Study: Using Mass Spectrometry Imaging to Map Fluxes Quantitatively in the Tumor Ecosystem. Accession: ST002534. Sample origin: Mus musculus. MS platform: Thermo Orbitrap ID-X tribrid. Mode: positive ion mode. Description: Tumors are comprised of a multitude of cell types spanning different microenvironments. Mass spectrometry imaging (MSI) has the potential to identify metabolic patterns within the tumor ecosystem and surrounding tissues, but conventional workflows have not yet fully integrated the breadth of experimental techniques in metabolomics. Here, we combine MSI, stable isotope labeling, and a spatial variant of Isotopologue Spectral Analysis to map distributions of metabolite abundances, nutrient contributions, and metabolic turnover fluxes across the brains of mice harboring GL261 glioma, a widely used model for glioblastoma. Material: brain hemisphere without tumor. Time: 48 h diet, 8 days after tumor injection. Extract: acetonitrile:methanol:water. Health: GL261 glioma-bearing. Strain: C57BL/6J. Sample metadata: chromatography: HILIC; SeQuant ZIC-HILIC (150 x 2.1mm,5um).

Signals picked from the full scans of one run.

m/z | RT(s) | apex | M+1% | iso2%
114.066 | 47 | 4.9e4 | - | -
185.114 | 47 | 4.3e4 | - | -
730.538 | 47 | 4.0e4 | - | -
427.355 | 49 | 5.0e4 | - | -
91.028 | 49 | 4.7e4 | - | -
361.273 | 49 | 3.4e4 | - | -
721.557 | 51 | 5.2e4 | - | -
293.196 | 52 | 3.7e4 | - | -
184.073 | 52 | 3.0e4 | - | -
652.411 | 54 | 4.3e4 | - | -
135.080 | 54 | 3.9e4 | - | -
80.049 | 54 | 3.1e4 | - | -
291.216 | 56 | 5.2e4 | - | -
131.070 | 56 | 5.1e4 | - | -
397.201 | 56 | 4.7e4 | - | -
212.164 | 56 | 4.4e4 | - | -
207.159 | 56 | 4.3e4 | - | -
302.269 | 56 | 3.8e4 | - | -
476.373 | 56 | 3.5e4 | - | -
696.438 | 56 | 3.3e4 | - | -
93.040 | 56 | 3.3e4 | - | -
284.170 | 57 | 4.3e4 | - | -
454.389 | 57 | 4.2e4 | - | -
466.329 | 57 | 3.8e4 | - | -
788.545 | 57 | 2.3e4 | - | -
298.186 | 59 | 5.2e4 | - | -
494.324 | 59 | 5.2e4 | - | -
424.342 | 59 | 5.1e4 | - | -
464.313 | 59 | 3.8e4 | - | -
216.196 | 59 | 3.7e4 | - | -
97.065 | 59 | 2.7e4 | - | -
399.358 | 59 | 2.3e4 | - | -
87.044 | 59 | 2.0e4 | - | -
123.080 | 61 | 4.7e4 | - | -
95.085 | 62 | 3.6e4 | - | -
202.180 | 62 | 2.6e4 | - | -
155.107 | 62 | 2.1e4 | - | -
93.045 | 62 | 1.4e4 | - | -
146.979 | 64 | 5.2e4 | - | -
104.070 | 64 | 4.9e4 | - | -
177.110 | 64 | 3.2e4 | - | -
194.083 | 64 | 2.7e4 | - | -
102.128 | 66 | 4.2e4 | - | -
121.965 | 66 | 1.5e4 | - | -
136.062 | 68 | 3.9e4 | - | -
530.442 | 68 | 3.5e4 | - | -
217.107 | 68 | 2.6e4 | - | -
83.060 | 68 | 1.9e4 | - | -
112.051 | 68 | 1.9e4 | - | -
127.072 | 68 | 1.9e4 | - | -
338.342 | 68 | 1.8e4 | - | -
813.658 | 68 | 1.8e4 | - | -
210.133 | 68 | 1.5e4 | - | -
838.562 | 70 | 4.1e4 | 48 | -
812.546 | 70 | 2.1e4 | 52 | -
663.575 | 70 | 1.7e4 | - | -
757.555 | 70 | 1.0e4 | - | -
731.578 | 70 | 8.7e3 | - | -
152.100 | 72 | 1.3e4 | - | -
726.544 | 72 | 7.2e3 | - | -
130.159 | 73 | 2.3e4 | - | -
96.044 | 73 | 1.8e4 | - | -
112.051 | 73 | 1.3e4 | - | -
748.611 | 73 | 9.1e3 | - | -
766.575 | 73 | 6.6e3 | - | -
124.057 | 75 | 2.2e4 | - | -
185.128 | 75 | 2.1e4 | - | -
119.060 | 75 | 1.7e4 | - | -
83.060 | 75 | 1.0e4 | - | -
151.061 | 75 | 6.3e3 | - | -
99.055 | 75 | 6.2e3 | - | -
100.112 | 75 | 6.0e3 | - | -
81.620 | 75 | 3.9e3 | - | -
153.066 | 79 | 9.2e3 | - | -
131.118 | 79 | 7.0e3 | - | -
754.538 | 79 | 5.8e3 | - | -
124.052 | 81 | 1.9e4 | - | -
203.085 | 81 | 1.7e4 | - | -
403.232 | 81 | 6.4e3 | - | -
116.037 | 81 | 5.2e3 | - | -
719.578 | 81 | 4.6e3 | - | -
84.622 | 81 | 4.6e3 | - | -
222.149 | 81 | 4.1e3 | - | -
81.065 | 81 | 2.6e3 | - | -
102.128 | 83 | 4.9e4 | - | -
185.128 | 83 | 1.4e4 | - | -
133.063 | 83 | 1.0e4 | - | -
108.068 | 83 | 7.4e3 | - | -
884.544 | 83 | 6.3e3 | - | -
564.535 | 83 | 4.9e3 | - | -
106.053 | 85 | 1.6e4 | - | -
132.056 | 85 | 1.2e4 | - | -
124.052 | 85 | 8.8e3 | - | -
103.075 | 85 | 7.5e3 | - | -
80.045 | 85 | 7.2e3 | - | -
90.021 | 85 | 6.5e3 | - | -
107.060 | 85 | 6.2e3 | - | -
88.112 | 87 | 1.4e4 | - | -
88.076 | 87 | 7.2e3 | - | -
834.528 | 87 | 6.5e3 | - | -
80.024 | 87 | 5.6e3 | - | -
122.095 | 88 | 4.1e4 | - | -
798.541 | 88 | 4.2e3 | - | -
204.089 | 88 | 3.0e3 | - | -
133.063 | 90 | 1.4e4 | - | -
132.102 | 90 | 8.5e3 | - | -
80.045 | 90 | 8.4e3 | - | -
152.082 | 90 | 3.0e3 | - | -
81.044 | 92 | 5.0e4 | 10 | -
138.091 | 92 | 2.1e4 | - | -
121.086 | 92 | 9.6e3 | - | -
206.154 | 92 | 7.9e3 | - | -
854.568 | 92 | 4.5e3 | - | -
131.048 | 92 | 3.8e3 | - | -
173.078 | 92 | 2.9e3 | - | -
304.300 | 94 | 1.8e4 | 29 | -
116.143 | 94 | 1.5e4 | - | -
125.071 | 94 | 6.7e3 | - | -
333.334 | 94 | 5.8e3 | - | -
763.603 | 96 | 2.4e4 | - | -
322.274 | 96 | 1.5e4 | - | -
107.060 | 96 | 7.9e3 | - | -
103.075 | 96 | 7.3e3 | - | -
383.217 | 96 | 5.8e3 | - | -
188.070 | 96 | 5.6e3 | - | -
165.112 | 96 | 5.3e3 | - | -
468.389 | 96 | 5.1e3 | - | -
115.069 | 96 | 3.5e3 | - | -
313.175 | 96 | 3.3e3 | - | -
778.572 | 98 | 1.5e4 | - | -
121.966 | 98 | 1.1e4 | - | -
121.086 | 98 | 9.9e3 | - | -
74.096 | 98 | 9.8e3 | - | -
123.080 | 98 | 8.3e3 | - | -
365.207 | 98 | 7.4e3 | - | -
730.574 | 98 | 7.0e3 | - | -
754.571 | 98 | 6.6e3 | - | -
791.562 | 98 | 6.2e3 | - | -
174.128 | 98 | 5.4e3 | - | -
244.190 | 98 | 5.2e3 | - | -
380.337 | 98 | 4.8e3 | - | -
120.081 | 98 | 4.8e3 | - | -
113.107 | 98 | 4.5e3 | - | -
93.034 | 98 | 3.3e3 | - | -
134.096 | 98 | 3.3e3 | - | -
115.075 | 98 | 3.3e3 | - | -
726.542 | 98 | 3.2e3 | - | -
108.081 | 100 | 1.8e4 | - | -
106.053 | 100 | 1.4e4 | - | -
118.086 | 100 | 1.3e4 | - | -
274.274 | 100 | 5.3e3 | - | -
91.054 | 102 | 2.0e4 | - | -
132.056 | 102 | 1.7e4 | - | -
88.112 | 102 | 1.5e4 | - | -
214.091 | 102 | 1.2e4 | - | -
199.180 | 102 | 1.2e4 | - | -
83.060 | 102 | 1.1e4 | - | -
111.055 | 102 | 9.8e3 | - | -
583.324 | 102 | 8.6e3 | - | -
536.165 | 102 | 7.9e3 | 43 | -
123.964 | 102 | 7.7e3 | - | -
118.065 | 102 | 7.6e3 | - | -
222.149 | 102 | 7.0e3 | - | -
601.335 | 102 | 6.8e3 | - | -
171.149 | 102 | 6.8e3 | - | -
90.021 | 102 | 6.5e3 | - | -
841.578 | 102 | 5.3e3 | - | -
718.575 | 102 | 4.0e3 | - | -
279.093 | 102 | 3.9e3 | - | -
110.060 | 102 | 3.6e3 | - | -
77.026 | 102 | 3.4e3 | - | -
129.066 | 102 | 3.2e3 | - | -
665.583 | 104 | 5.2e4 | 43 | 10
146.980 | 104 | 3.8e4 | - | -
136.112 | 104 | 3.4e4 | 13 | -
173.476 | 104 | 2.6e4 | - | -
651.567 | 104 | 1.7e4 | 56 | -
464.314 | 104 | 1.6e4 | - | -
133.063 | 104 | 1.6e4 | - | -
466.329 | 104 | 1.4e4 | - | -
691.599 | 104 | 1.4e4 | 47 | -
424.342 | 104 | 6.1e3 | - | -
703.547 | 104 | 5.2e3 | - | -
213.095 | 104 | 4.7e3 | - | -
193.133 | 104 | 4.3e3 | - | -
789.547 | 104 | 4.1e3 | - | -
568.340 | 106 | 2.5e4 | 38 | -
144.980 | 106 | 1.6e4 | - | -
90.091 | 106 | 1.2e4 | - | -
532.384 | 106 | 6.9e3 | - | -
530.324 | 106 | 6.0e3 | - | -
290.269 | 106 | 5.8e3 | - | -
449.345 | 106 | 5.5e3 | - | -
625.551 | 106 | 4.3e3 | - | -
109.076 | 106 | 4.2e3 | - | -
288.289 | 106 | 4.1e3 | - | -
154.123 | 106 | 3.7e3 | - | -
195.185 | 106 | 3.3e3 | - | -
480.309 | 107 | 5.1e4 | 22 | -
502.293 | 107 | 5.1e4 | 37 | -
544.340 | 107 | 5.0e4 | 36 | -
100.076 | 107 | 4.5e4 | - | -
400.342 | 107 | 3.8e4 | 30 | -
130.086 | 107 | 3.1e4 | - | -
130.159 | 107 | 3.0e4 | - | -
227.175 | 107 | 1.9e4 | - | -
438.298 | 107 | 1.8e4 | - | -
108.081 | 107 | 1.6e4 | - | -
116.143 | 107 | 1.5e4 | - | -
398.327 | 107 | 1.4e4 | - | -
520.340 | 107 | 1.3e4 | - | -
150.091 | 107 | 1.2e4 | - | -
88.112 | 107 | 1.2e4 | - | -
166.086 | 107 | 1.1e4 | - | -
199.180 | 107 | 1.1e4 | - | -
145.134 | 107 | 1.1e4 | - | -
206.154 | 107 | 9.8e3 | - | -
400.244 | 107 | 6.8e3 | - | -
123.080 | 107 | 6.1e3 | - | -
444.332 | 107 | 6.0e3 | - | -
224.164 | 107 | 3.6e3 | - | -
178.123 | 107 | 3.4e3 | - | -
78.008 | 107 | 2.8e3 | - | -
91.054 | 109 | 5.2e4 | - | -
372.311 | 109 | 5.0e4 | 20 | -
430.348 | 109 | 3.6e4 | 54 | -
494.324 | 109 | 1.7e4 | - | -
203.139 | 109 | 1.5e4 | - | -
393.329 | 109 | 1.5e4 | - | -
343.296 | 109 | 1.3e4 | - | -
158.154 | 109 | 1.1e4 | - | -
120.081 | 109 | 1.1e4 | - | -
421.343 | 109 | 9.7e3 | - | -
108.068 | 109 | 6.7e3 | - | -
180.102 | 109 | 6.7e3 | - | -
570.282 | 109 | 6.5e3 | - | -
313.176 | 109 | 5.4e3 | - | -
103.955 | 109 | 5.1e3 | - | -
139.123 | 109 | 3.8e3 | - | -
167.107 | 109 | 2.9e3 | - | -
636.166 | 111 | 5.1e4 | - | -
635.159 | 111 | 4.9e4 | - | -
206.139 | 111 | 3.2e4 | - | -
93.045 | 111 | 2.5e4 | - | -
118.065 | 111 | 2.5e4 | - | -
326.217 | 111 | 2.1e4 | - | -
152.071 | 111 | 1.7e4 | - | -
302.305 | 111 | 1.3e4 | - | -
83.060 | 111 | 1.2e4 | - | -
86.096 | 111 | 1.1e4 | - | -
86.060 | 111 | 1.0e4 | - | -
151.061 | 111 | 9.7e3 | - | -
115.075 | 111 | 9.2e3 | - | -
112.076 | 111 | 8.0e3 | - | -
142.086 | 111 | 7.0e3 | - | -
257.149 | 111 | 6.9e3 | - | -
72.081 | 111 | 6.9e3 | - | -
127.087 | 111 | 5.5e3 | - | -
97.076 | 111 | 5.1e3 | - | -
93.034 | 111 | 4.9e3 | - | -
280.154 | 111 | 4.9e3 | - | -
214.144 | 111 | 4.9e3 | - | -
141.091 | 111 | 4.6e3 | - | -
98.071 | 111 | 4.6e3 | - | -
84.081 | 111 | 3.5e3 | - | -
657.235 | 113 | 3.8e4 | - | -
174.112 | 113 | 1.8e4 | - | -
550.629 | 113 | 1.7e4 | 46 | -
184.096 | 113 | 1.6e4 | 17 | -
182.048 | 113 | 8.5e3 | - | -
128.071 | 113 | 7.6e3 | - | -
659.484 | 113 | 7.3e3 | - | -
139.075 | 113 | 5.5e3 | - | -
101.060 | 113 | 4.2e3 | - | -
98.060 | 113 | 3.0e3 | - | -
111.080 | 113 | 2.5e3 | - | -
134.081 | 115 | 3.4e4 | - | -
380.256 | 115 | 3.4e4 | 23 | -
194.085 | 115 | 3.1e4 | - | -
260.186 | 115 | 2.6e4 | - | -
114.065 | 115 | 2.1e4 | - | -
202.180 | 115 | 2.0e4 | - | -
106.086 | 115 | 1.5e4 | - | -
202.104 | 115 | 1.5e4 | - | -
203.111 | 115 | 1.2e4 | - | -
382.272 | 115 | 1.1e4 | - | -
90.021 | 115 | 9.0e3 | - | -
171.075 | 115 | 8.7e3 | - | -
88.076 | 115 | 6.0e3 | - | -
414.333 | 115 | 5.9e3 | - | -
408.288 | 115 | 5.2e3 | - | -
149.023 | 115 | 3.0e3 | - | -
90.055 | 117 | 2.0e4 | - | -
145.134 | 117 | 8.9e3 | - | -
191.091 | 117 | 6.3e3 | - | -
181.064 | 117 | 6.1e3 | - | -
86.096 | 117 | 5.1e3 | - | -
172.116 | 117 | 4.7e3 | - | -
246.114 | 117 | 3.4e3 | - | -
360.772 | 117 | 3.2e3 | - | -
105.040 | 117 | 3.2e3 | - | -
812.654 | 117 | 2.8e3 | - | -
344.759 | 117 | 2.2e3 | - | -
242.100 | 119 | 2.7e4 | 9 | -
242.284 | 119 | 2.4e4 | 20 | -
190.107 | 119 | 1.3e4 | - | -
133.063 | 119 | 1.3e4 | - | -
121.966 | 119 | 1.2e4 | - | -
318.135 | 119 | 1.2e4 | - | -
118.086 | 119 | 1.2e4 | - | -
88.112 | 119 | 1.1e4 | - | -
324.092 | 119 | 1.0e4 | - | -
160.097 | 119 | 7.4e3 | - | -
151.061 | 119 | 7.1e3 | - | -
171.149 | 119 | 5.6e3 | - | -
235.913 | 119 | 5.4e3 | - | -
125.071 | 119 | 5.0e3 | - | -
152.107 | 119 | 4.8e3 | - | -
218.138 | 119 | 4.4e3 | - | -
741.525 | 119 | 4.1e3 | - | -
141.066 | 119 | 3.4e3 | - | -
616.461 | 119 | 2.9e3 | - | -
283.175 | 119 | 2.8e3 | - | -
90.091 | 120 | 1.2e4 | - | -
89.060 | 120 | 8.9e3 | - | -
112.050 | 120 | 8.8e3 | - | -
107.060 | 120 | 7.2e3 | - | -
131.118 | 120 | 6.3e3 | - | -
165.075 | 120 | 5.6e3 | - | -
838.550 | 120 | 4.0e3 | - | -
839.565 | 120 | 4.0e3 | - | -
703.574 | 120 | 3.8e3 | - | -
162.075 | 120 | 3.2e3 | - | -
522.597 | 120 | 3.0e3 | - | -
702.543 | 120 | 2.3e3 | - | -
171.076 | 122 | 4.8e4 | 7 | -
136.062 | 122 | 4.2e4 | - | -
116.037 | 122 | 6.7e3 | - | -
103.039 | 122 | 6.6e3 | - | -
304.212 | 122 | 2.3e3 | - | -
205.118 | 124 | 5.1e3 | - | -
107.070 | 124 | 4.5e3 | - | -
187.058 | 124 | 3.8e3 | - | -
182.102 | 124 | 3.7e3 | - | -
163.075 | 124 | 3.6e3 | - | -
279.093 | 124 | 3.5e3 | - | -
117.091 | 124 | 3.1e3 | - | -
662.571 | 124 | 3.1e3 | - | -
813.612 | 124 | 3.0e3 | - | -
132.056 | 126 | 1.5e4 | - | -
87.044 | 126 | 8.8e3 | - | -
338.342 | 126 | 8.0e3 | - | -
246.166 | 126 | 7.7e3 | - | -
95.060 | 126 | 7.1e3 | - | -
74.096 | 126 | 6.3e3 | - | -
468.389 | 126 | 6.2e3 | - | -
319.284 | 126 | 4.3e3 | - | -
692.601 | 126 | 3.0e3 | - | -
77.013 | 126 | 2.9e3 | - | -
150.091 | 126 | 2.8e3 | - | -
172.097 | 126 | 2.6e3 | - | -
259.117 | 126 | 2.0e3 | - | -
212.092 | 128 | 5.1e4 | - | -
252.109 | 128 | 1.3e4 | - | -
88.112 | 128 | 1.2e4 | - | -
488.358 | 128 | 1.1e4 | 33 | -
444.332 | 128 | 1.0e4 | - | -
532.385 | 128 | 1.0e4 | 37 | -
162.076 | 128 | 6.5e3 | - | -
620.437 | 128 | 5.7e3 | - | -
96.044 | 128 | 4.1e3 | - | -
556.442 | 128 | 4.1e3 | - | -
118.122 | 128 | 4.0e3 | - | -
137.046 | 128 | 4.0e3 | - | -
233.915 | 128 | 3.6e3 | - | -
180.032 | 128 | 3.2e3 | - | -
104.107 | 128 | 2.6e3 | - | -
115.086 | 128 | 2.4e3 | - | -
188.038 | 128 | 2.3e3 | - | -
139.095 | 128 | 2.1e3 | - | -
283.129 | 130 | 8.3e3 | - | -
103.075 | 130 | 7.0e3 | - | -
424.363 | 130 | 6.4e3 | 32 | -
371.316 | 130 | 5.7e3 | 32 | -
664.462 | 130 | 3.8e3 | - | -
318.300 | 130 | 3.0e3 | - | -
356.279 | 130 | 2.7e3 | - | -
89.060 | 132 | 9.2e3 | - | -
576.411 | 132 | 8.4e3 | 34 | -
142.086 | 132 | 7.2e3 | - | -
400.306 | 132 | 6.1e3 | - | -
512.415 | 132 | 4.8e3 | - | -
149.060 | 132 | 3.5e3 | - | -
600.468 | 132 | 2.4e3 | - | -
708.489 | 132 | 2.1e3 | - | -
105.045 | 133 | 5.2e4 | 8 | -
104.071 | 133 | 4.3e4 | 6 | -
81.044 | 133 | 3.7e4 | - | -
95.060 | 133 | 1.2e4 | - | -
226.180 | 133 | 1.1e4 | - | -
